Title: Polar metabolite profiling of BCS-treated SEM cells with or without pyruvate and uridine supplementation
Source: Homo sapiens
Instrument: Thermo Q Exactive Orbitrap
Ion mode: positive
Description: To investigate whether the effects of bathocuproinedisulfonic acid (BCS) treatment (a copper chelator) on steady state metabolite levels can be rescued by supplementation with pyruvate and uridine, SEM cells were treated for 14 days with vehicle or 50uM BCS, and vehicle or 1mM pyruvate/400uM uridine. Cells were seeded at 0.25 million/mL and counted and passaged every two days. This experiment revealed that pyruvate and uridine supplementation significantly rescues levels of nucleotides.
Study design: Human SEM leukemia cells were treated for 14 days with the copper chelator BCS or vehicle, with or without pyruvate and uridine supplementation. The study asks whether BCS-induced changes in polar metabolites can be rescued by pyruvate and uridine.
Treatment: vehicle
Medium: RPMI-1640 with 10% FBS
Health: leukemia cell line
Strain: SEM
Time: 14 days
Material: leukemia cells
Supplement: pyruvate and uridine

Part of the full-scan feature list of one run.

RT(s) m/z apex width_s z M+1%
355 191.027 4.7e4 13 - -
355 515.411 4.7e4 15 - -
355 108.044 3.9e4 21 - -
357 213.098 3.5e5 62 - -
357 250.987 2.0e5 67 - -
357 663.449 1.9e5 61 - -
357 204.086 1.8e5 21 - -
357 229.198 1.4e5 64 - -
357 207.061 1.2e5 13 - -
357 404.980 1.1e5 22 - -
357 142.049 6.2e4 24 - -
357 118.050 6.1e4 24 - -
357 296.096 5.8e4 13 - -
357 242.086 5.6e4 16 - -
357 388.252 5.6e4 13 - -
357 222.112 4.8e4 10 - -
357 187.096 4.1e4 25 - -
358 192.050 5.2e5 31 - -
358 283.037 4.7e5 41 1 12
358 224.076 2.6e5 24 - -
358 130.086 2.2e5 19 - -
358 106.086 1.5e5 18 - -
358 189.050 1.1e5 16 - -
358 229.042 7.9e4 13 - -
358 193.133 6.9e4 62 - -
358 313.174 6.3e4 59 - -
358 537.165 6.0e4 155 - -
358 174.076 5.0e4 13 - -
359 127.072 4.9e5 16 - -
359 206.065 2.6e5 32 - -
359 460.202 1.5e5 49 - -
359 136.112 1.3e5 29 - -
359 276.195 5.7e4 25 - -
359 167.033 5.4e4 21 - -
359 158.081 5.3e4 21 - -
359 207.123 5.3e4 53 - -
359 181.122 5.0e4 18 - -
359 267.195 4.2e4 18 - -
359 696.943 4.2e4 18 - -
361 162.076 3.6e5 21 - -
361 118.082 3.4e5 13 - -
361 259.092 8.5e4 15 - -
361 310.110 8.3e4 46 - -
361 789.611 7.7e4 47 - -
361 300.063 7.6e4 50 - -
361 201.051 7.5e4 29 - -
361 336.325 6.4e4 47 - -
361 195.076 5.7e4 34 - -
361 87.104 5.4e4 16 - -
361 394.168 5.3e4 10 - -
361 502.242 5.3e4 37 - -
361 403.303 5.2e4 98 - -
361 679.001 5.0e4 21 - -
361 147.091 5.0e4 31 - -
361 230.174 4.9e4 77 - -
361 391.001 4.7e4 10 - -
361 205.081 4.5e4 67 - -
361 254.107 4.0e4 13 - -
362 173.055 3.2e5 24 - -
362 836.904 2.6e5 33 1 38
362 280.135 2.4e5 79 - -
362 630.043 2.2e5 55 1 38
362 139.113 2.1e5 15 - -
362 210.060 2.0e5 27 - -
362 460.040 8.7e4 31 - -
362 142.086 8.4e4 76 - -
362 139.111 8.3e4 38 - -
362 245.193 7.7e4 41 - -
362 180.145 7.5e4 13 - -
362 172.096 7.4e4 68 - -
362 189.039 6.9e4 19 - -
362 198.185 6.7e4 68 - -
362 247.042 6.5e4 34 - -
362 326.252 6.3e4 49 - -
362 156.138 6.0e4 19 - -
362 338.155 6.0e4 16 - -
362 517.419 5.4e4 9 - -
362 277.199 5.4e4 15 - -
362 283.174 5.1e4 39 - -
362 141.091 5.0e4 28 - -
362 384.293 5.0e4 73 - -
362 353.165 4.9e4 13 - -
362 248.076 4.8e4 18 - -
362 285.205 4.5e4 13 - -
362 124.063 4.2e4 9 - -
364 296.130 2.9e5 82 - -
364 119.083 2.0e5 12 - -
364 172.116 1.7e5 81 - -
364 187.180 1.6e5 65 - -
364 459.068 1.5e5 32 - -
364 188.055 1.1e5 24 - -
364 304.149 9.8e4 15 - -
364 168.089 8.7e4 21 - -
364 261.155 8.6e4 10 - -
364 193.158 8.4e4 53 - -
364 168.123 8.1e4 145 - -
364 228.231 7.4e4 66 - -
364 433.037 6.3e4 24 - -
364 164.143 6.3e4 21 - -
364 184.112 5.4e4 22 - -
364 73.065 5.2e4 111 - -
364 186.148 4.9e4 28 - -
364 295.056 4.3e4 9 - -
365 176.139 4.7e5 18 - -
365 516.036 2.3e5 22 1 30
365 138.122 1.6e5 16 - -
365 370.231 1.4e5 15 - -
365 278.086 1.3e5 44 - -
365 133.099 1.2e5 16 - -
365 377.248 8.6e4 18 - -
365 137.112 8.3e4 10 - -
365 212.164 7.8e4 56 - -
365 200.037 6.3e4 24 - -
365 270.102 5.8e4 43 - -
365 228.122 5.6e4 86 - -
365 196.126 5.6e4 24 - -
365 280.161 5.5e4 74 - -
365 115.075 5.4e4 76 - -
365 203.062 5.3e4 35 - -
365 438.376 5.2e4 25 - -
365 154.086 5.1e4 91 - -
367 134.117 2.3e5 28 - -
367 91.107 2.2e5 18 - -
367 131.081 2.0e5 32 - -
367 124.039 1.3e5 50 - -
367 90.066 1.3e5 15 - -
367 74.086 1.0e5 18 - -
367 200.128 9.4e4 34 - -
367 156.029 9.0e4 31 - -
367 173.128 7.2e4 25 - -
367 175.148 7.1e4 18 - -
367 118.093 6.3e4 12 - -
367 79.021 6.3e4 44 - -
367 227.138 6.0e4 47 - -
367 383.215 5.9e4 28 - -
367 198.112 5.8e4 18 - -
367 281.139 5.6e4 45 - -
367 354.335 5.6e4 55 - -
367 292.113 5.4e4 18 - -
367 343.293 4.8e4 30 - -
367 153.065 4.4e4 30 - -
367 328.108 4.3e4 19 - -
367 112.075 4.1e4 32 - -
368 136.061 6.0e5 73 - -
368 196.060 2.2e5 19 - -
368 155.054 1.3e5 13 - -
368 311.166 9.9e4 10 - -
368 274.273 8.2e4 76 - -
368 363.170 8.0e4 22 - -
368 415.027 8.0e4 21 - -
368 215.066 7.6e4 35 - -
368 330.160 7.5e4 13 - -
368 219.056 7.4e4 31 - -
368 400.241 7.0e4 43 - -
368 400.252 6.0e4 49 - -
368 684.194 5.6e4 52 - -
368 165.113 5.4e4 25 - -
368 432.277 5.3e4 27 - -
368 681.475 5.0e4 40 - -
368 493.074 5.0e4 10 - -
368 482.403 4.8e4 48 - -
368 794.539 4.7e4 10 - -
370 320.076 2.3e5 25 - -
370 194.084 1.4e5 43 - -
370 166.071 1.2e5 29 - -
370 185.164 1.1e5 32 - -
370 323.143 6.9e4 15 - -
370 115.050 6.5e4 81 - -
370 337.103 6.5e4 33 - -
370 648.457 6.3e4 59 - -
370 276.070 6.2e4 27 - -
370 319.080 5.9e4 22 - -
370 268.172 5.8e4 16 - -
370 176.091 5.1e4 12 - -
370 120.070 4.8e4 10 - -
370 123.040 4.7e4 34 - -
370 253.154 4.6e4 68 - -
371 90.055 3.6e5 25 - -
371 244.190 3.3e5 71 - -
371 410.071 1.4e5 19 - -
371 113.071 9.5e4 25 - -
371 428.081 9.0e4 21 - -
371 338.087 8.8e4 22 - -
371 132.108 7.4e4 13 - -
371 852.878 7.3e4 37 - -
371 249.107 5.2e4 12 - -
371 126.091 5.1e4 7 - -
371 116.107 4.2e4 10 - -
371 368.262 4.2e4 10 - -
371 227.200 4.1e4 13 - -
373 157.169 1.5e5 39 - -
373 117.091 7.9e4 170 - -
373 225.086 5.1e4 16 - -
373 344.226 5.0e4 88 - -
373 216.195 4.7e4 12 - -
373 164.091 4.4e4 19 - -
373 327.076 4.0e4 19 - -
374 247.166 3.6e5 147 - -
374 294.081 1.2e5 24 - -
374 198.148 7.6e4 41 - -
374 358.366 7.1e4 79 - -
374 233.112 5.7e4 15 - -
374 297.133 5.7e4 70 - -
374 319.092 5.0e4 25 - -
374 311.184 4.4e4 12 - -
374 207.159 4.3e4 10 - -
374 185.117 4.2e4 12 - -
376 121.068 3.8e5 35 - -
376 72.044 2.3e5 41 - -
376 125.071 1.4e5 97 - -
376 371.313 9.0e4 62 - -
376 145.072 6.4e4 15 - -
376 83.085 5.6e4 43 - -
376 758.211 5.5e4 62 - -
376 230.138 5.0e4 28 - -
376 95.060 4.6e4 6 - -
376 137.096 4.0e4 10 - -
376 210.112 3.9e4 30 - -
377 138.076 3.8e5 31 - -
377 216.086 2.8e5 21 - -
377 160.017 2.3e5 18 - -
377 156.065 1.1e5 35 - -
377 342.058 9.9e4 31 - -
377 239.086 7.3e4 13 - -
377 221.091 7.3e4 50 - -
377 120.061 6.9e4 24 - -
377 438.076 6.1e4 27 - -
377 526.430 4.9e4 6 - -
377 103.052 4.6e4 12 - -
379 151.056 6.4e4 13 - -
379 151.111 5.0e4 56 - -
379 208.169 4.8e4 75 - -
379 134.081 4.8e4 13 - -
379 147.076 4.5e4 30 - -
379 506.255 3.9e4 28 - -
380 204.105 7.9e4 37 - -
380 120.070 6.0e4 21 - -
380 103.955 5.5e4 91 - -
380 383.215 4.6e4 33 - -
382 132.080 1.3e5 18 - -
382 162.112 7.2e4 15 - -
382 276.195 6.0e4 37 - -
382 215.102 5.2e4 43 - -
382 241.059 4.4e4 12 - -
383 143.081 3.2e5 31 - -
383 146.060 2.6e5 16 - -
383 83.060 2.4e5 134 - -
383 804.936 1.6e5 37 1 36
383 118.065 1.3e5 21 - -
383 130.065 7.8e4 19 - -
383 782.951 5.5e4 31 - -
383 195.137 4.3e4 18 - -
383 143.072 4.2e4 9 - -
383 99.055 3.9e4 15 - -
385 119.081 4.1e5 36 - -
385 144.080 1.5e5 19 - -
385 102.057 8.9e4 18 - -
385 170.060 6.5e4 16 - -
385 227.078 6.1e4 13 - -
385 122.069 4.5e4 34 - -
385 124.021 4.3e4 12 - -
385 94.065 4.2e4 39 - -
385 198.112 4.0e4 42 - -
386 137.045 4.1e5 19 - -
386 155.075 2.2e5 18 - -
386 159.091 1.8e5 18 - -
386 157.078 1.1e5 21 - -
386 172.067 7.5e4 24 - -
386 237.195 7.2e4 39 - -
386 111.059 6.3e4 16 - -
386 820.911 6.1e4 36 - -
386 235.080 5.8e4 47 - -
386 157.064 5.5e4 19 - -
386 91.039 4.9e4 15 - -
386 611.178 4.6e4 28 - -
386 283.189 4.0e4 33 - -
386 358.195 4.0e4 21 - -
388 184.108 2.4e5 24 - -
388 157.071 2.1e5 24 - -
388 107.065 1.3e5 21 - -
388 185.128 1.0e5 82 - -
388 151.057 7.4e4 13 - -
388 150.064 6.0e4 22 - -
388 438.376 5.1e4 50 - -
388 248.169 4.4e4 65 - -
389 108.060 5.8e4 15 - -
389 788.936 4.5e4 27 - -
389 189.087 4.4e4 38 - -
389 156.124 4.4e4 7 - -
391 165.087 3.7e5 9 - -
391 275.087 3.2e5 6 - -
391 222.097 2.1e5 24 - -
391 367.002 1.8e5 6 - -
391 201.087 1.8e5 6 - -
391 221.112 1.5e5 25 - -
391 186.076 9.9e4 24 - -
391 240.152 4.9e4 10 - -
391 183.076 4.3e4 9 - -
392 156.080 1.0e5 19 - -
392 171.101 4.4e4 18 - -
394 141.066 2.1e5 16 - -
394 124.024 5.4e4 12 - -
395 112.050 2.4e5 16 - -
395 244.092 2.3e5 15 - -
395 118.122 2.0e5 19 - -
395 159.076 1.8e5 19 - -
395 373.278 5.7e4 24 - -
395 272.185 4.1e4 27 - -
397 188.128 5.4e4 98 - -
397 196.133 4.2e4 9 - -
397 215.138 4.2e4 11 - -
398 178.122 4.8e5 28 1 10
398 90.091 2.7e5 17 - -
398 772.962 1.1e5 23 1 37
398 282.119 1.1e5 15 - -
398 170.117 1.1e5 64 - -
398 388.985 9.1e4 32 - -
398 391.001 6.2e4 45 - -
398 230.139 4.4e4 42 - -
398 174.112 4.3e4 56 - -
398 190.034 4.1e4 24 - -
400 214.070 3.7e5 52 - -
400 232.081 3.0e5 30 - -
400 308.116 4.8e4 27 - -
400 410.371 4.1e4 9 - -
401 124.024 6.6e4 11 - -
401 150.000 3.9e4 9 - -
403 203.175 1.6e5 23 - -
403 212.102 1.3e5 15 - -
404 234.076 5.2e5 72 - -
404 184.006 1.4e5 59 - -
404 150.112 5.2e4 26 - -
404 162.168 4.7e4 30 - -
404 189.993 4.0e4 20 - -
406 359.011 2.4e5 29 1 20
406 304.050 1.8e5 35 - -
406 375.005 1.2e5 32 - -
406 146.044 9.2e4 21 - -
406 202.016 6.4e4 51 - -
406 247.042 3.9e4 29 - -
407 182.027 1.2e5 44 - -
407 190.012 6.7e4 12 - -
409 205.104 3.5e5 14 - -
409 173.164 1.8e5 14 - -
409 408.969 1.5e5 41 - -
409 133.072 1.4e5 14 - -
409 214.032 1.2e5 33 - -
409 372.990 8.0e4 27 - -
409 204.134 6.3e4 18 - -
409 153.053 4.6e4 11 - -
409 261.120 4.5e4 27 - -
410 145.072 1.5e5 14 - -
412 227.086 2.2e5 15 - -
412 134.081 1.3e5 18 - -
412 159.149 8.7e4 9 - -
413 345.085 2.3e5 27 - -
415 148.097 2.5e5 20 - -
415 228.097 4.6e4 29 - -
416 124.024 9.7e4 15 - -
416 424.943 4.6e4 27 - -
418 397.143 4.1e5 14 1 16
418 300.068 3.9e5 18 1 13
418 278.086 1.8e5 21 - -
418 120.060 7.3e4 17 - -
418 115.123 6.1e4 21 - -
418 182.044 5.4e4 15 - -
419 166.097 1.3e5 15 - -
419 260.076 6.5e4 29 - -
419 316.041 6.3e4 17 - -
419 346.088 5.1e4 24 - -
421 214.143 4.6e5 12 1 11
421 130.086 1.9e5 20 - -
421 202.118 1.4e5 27 - -
421 85.028 9.3e4 29 - -
421 120.069 7.2e4 15 - -
421 144.102 5.6e4 36 - -
421 336.138 5.0e4 14 - -
421 200.055 4.8e4 15 - -
422 84.044 3.9e5 24 - -
422 120.061 1.1e5 11 - -
422 174.204 1.1e5 167 - -
422 162.997 6.8e4 14 - -
422 505.383 4.7e4 12 - -
422 112.099 4.1e4 14 - -
424 103.039 2.8e5 21 - -
424 358.195 8.6e4 18 - -
424 166.122 6.0e4 11 - -
424 255.008 5.9e4 14 - -
424 234.982 4.6e4 14 - -
424 374.985 4.4e4 33 - -
425 367.091 2.1e5 21 - -
425 232.042 2.0e5 33 - -
425 444.377 1.9e5 79 1 33
425 124.024 1.3e5 15 - -
425 120.061 1.0e5 14 - -
425 120.071 7.8e4 14 - -
425 210.100 5.5e4 62 - -
425 89.107 5.0e4 30 - -
425 249.118 4.6e4 18 - -
425 311.107 4.4e4 17 - -
